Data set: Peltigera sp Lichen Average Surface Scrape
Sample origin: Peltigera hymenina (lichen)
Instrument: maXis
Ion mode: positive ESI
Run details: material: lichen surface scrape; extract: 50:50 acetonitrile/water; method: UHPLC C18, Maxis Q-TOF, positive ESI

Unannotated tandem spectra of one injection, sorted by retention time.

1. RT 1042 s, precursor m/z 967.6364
377.265 : 105
377.328 : 32
595.352 : 44
613.368 : 999
614.371 : 345
615.374 : 90

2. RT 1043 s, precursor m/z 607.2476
313.267 : 64
323.188 : 70
377.315 : 79
447.209 : 75
475.214 : 74
519.234 : 175
520.245 : 85
547.233 : 158
579.259 : 171
607.252 : 999

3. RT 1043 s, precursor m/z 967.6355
335.168 : 30
377.214 : 38
377.265 : 126
378.267 : 87
474.752 : 36
613.370 : 999
614.375 : 275
615.372 : 112
683.389 : 31
686.422 : 37

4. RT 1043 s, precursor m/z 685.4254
217.105 : 728
317.203 : 434
329.157 : 457
330.213 : 473
335.156 : 480
371.145 : 999
377.265 : 511
379.277 : 535
682.500 : 465
683.446 : 503

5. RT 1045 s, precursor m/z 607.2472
474.209 : 31
475.210 : 45
491.242 : 33
519.234 : 164
520.232 : 46
547.229 : 71
548.232 : 41
579.257 : 96
580.261 : 66
607.253 : 999

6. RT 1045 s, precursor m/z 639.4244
100.111 : 123
173.076 : 133
299.228 : 131
327.225 : 142
339.251 : 131
440.307 : 150
458.331 : 182
549.373 : 148
611.435 : 150
639.426 : 999

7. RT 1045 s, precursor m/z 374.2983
129.068 : 118
135.118 : 128
157.101 : 220
171.132 : 133
217.080 : 138
251.975 : 125
252.189 : 125
262.205 : 143
315.165 : 136
374.302 : 999

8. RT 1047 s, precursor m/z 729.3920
389.198 : 267
488.273 : 133
611.330 : 158
661.413 : 999
662.413 : 175
683.393 : 929
684.400 : 241
685.426 : 193
686.441 : 142
726.456 : 131

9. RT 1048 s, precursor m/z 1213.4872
461.297 : 41
520.844 : 49
568.022 : 51
606.952 : 44
607.255 : 999
607.347 : 43
608.254 : 460
609.258 : 205
629.232 : 66
789.056 : 40

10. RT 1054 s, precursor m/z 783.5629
184.072 : 999
393.297 : 827
394.299 : 197
394.313 : 233
395.294 : 145
413.265 : 527
576.162 : 129
750.574 : 163
751.595 : 203
780.531 : 145

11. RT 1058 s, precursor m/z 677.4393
123.121 : 94
241.146 : 81
257.154 : 81
307.143 : 94
326.271 : 97
393.293 : 132
619.386 : 85
656.396 : 94
675.465 : 112
677.444 : 999

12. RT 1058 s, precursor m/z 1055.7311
330.234 : 61
393.296 : 320
394.298 : 121
395.300 : 68
599.446 : 195
685.435 : 999
686.445 : 186
687.432 : 166
707.463 : 60
779.335 : 75

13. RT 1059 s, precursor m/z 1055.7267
127.112 : 69
362.928 : 86
393.295 : 865
394.296 : 259
599.506 : 81
600.453 : 137
685.433 : 999
686.435 : 378
687.433 : 128
1055.731 : 164

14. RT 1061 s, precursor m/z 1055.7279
226.949 : 113
393.295 : 999
394.298 : 394
395.297 : 113
580.344 : 90
599.454 : 110
685.435 : 935
686.437 : 416
687.439 : 249
1055.723 : 178

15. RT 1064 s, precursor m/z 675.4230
277.153 : 56
476.271 : 86
490.287 : 117
491.291 : 92
562.348 : 84
563.353 : 66
603.371 : 240
604.375 : 62
673.493 : 61
675.428 : 999

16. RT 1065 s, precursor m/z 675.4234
277.149 : 41
349.211 : 57
393.293 : 54
477.266 : 41
490.285 : 92
548.327 : 54
562.341 : 60
603.371 : 184
604.373 : 49
675.429 : 999

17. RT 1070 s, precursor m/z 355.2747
74.001 : 155
137.829 : 201
235.135 : 162
248.147 : 198
260.211 : 176
297.303 : 183
301.114 : 158
315.158 : 155
338.342 : 183
353.264 : 999

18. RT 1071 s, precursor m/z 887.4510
184.074 : 68
242.914 : 69
281.008 : 73
287.980 : 68
383.200 : 83
455.227 : 121
456.311 : 74
556.755 : 72
637.553 : 69
887.460 : 999

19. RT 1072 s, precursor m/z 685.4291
227.153 : 101
265.114 : 89
312.277 : 90
348.013 : 96
350.703 : 90
351.213 : 145
353.267 : 538
668.999 : 106
683.440 : 119
685.430 : 999

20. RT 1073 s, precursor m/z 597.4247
120.963 : 62
158.965 : 43
212.111 : 43
313.175 : 43
362.250 : 45
369.216 : 53
589.369 : 46
594.420 : 46
595.370 : 57
597.433 : 999

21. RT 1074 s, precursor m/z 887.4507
225.202 : 78
327.185 : 54
383.202 : 58
384.213 : 103
455.324 : 71
830.459 : 59
870.431 : 69
883.493 : 63
885.578 : 60
887.459 : 999

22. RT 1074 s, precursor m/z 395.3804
147.112 : 52
210.107 : 58
329.249 : 51
337.299 : 59
351.266 : 62
373.350 : 81
379.327 : 60
381.299 : 59
393.208 : 999
393.293 : 293

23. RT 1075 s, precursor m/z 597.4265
217.092 : 14
226.950 : 19
306.139 : 14
335.252 : 23
525.082 : 14
574.282 : 14
594.406 : 14
595.361 : 14
595.396 : 31
597.434 : 999

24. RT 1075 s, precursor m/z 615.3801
121.094 : 95
173.078 : 93
217.156 : 91
395.323 : 95
428.169 : 97
464.372 : 93
547.183 : 97
588.361 : 93
597.370 : 112
615.386 : 999

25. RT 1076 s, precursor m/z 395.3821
79.032 : 47
161.128 : 53
201.124 : 54
204.184 : 56
312.264 : 47
329.255 : 53
366.750 : 46
393.210 : 999
393.298 : 106
393.344 : 47

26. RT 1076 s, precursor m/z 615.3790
173.079 : 57
175.108 : 72
335.259 : 63
405.734 : 62
415.656 : 57
453.332 : 70
595.476 : 61
613.362 : 90
613.383 : 63
615.387 : 999

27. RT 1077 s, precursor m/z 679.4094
203.057 : 41
217.103 : 99
218.104 : 43
219.169 : 45
265.958 : 45
531.515 : 42
615.384 : 130
677.448 : 102
677.588 : 49
679.419 : 999

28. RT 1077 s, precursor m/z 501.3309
102.919 : 482
226.950 : 999
237.152 : 500
242.069 : 464
284.057 : 410
294.935 : 723
325.195 : 455
443.355 : 490
498.355 : 509
499.310 : 713

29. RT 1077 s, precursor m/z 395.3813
91.985 : 109
95.083 : 111
226.955 : 105
253.196 : 113
255.208 : 105
351.435 : 111
377.331 : 124
379.345 : 103
393.212 : 999
393.300 : 346

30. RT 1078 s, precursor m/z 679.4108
217.102 : 43
226.948 : 38
354.861 : 25
545.268 : 35
615.389 : 58
616.391 : 43
676.672 : 32
677.434 : 85
677.522 : 26
679.420 : 999
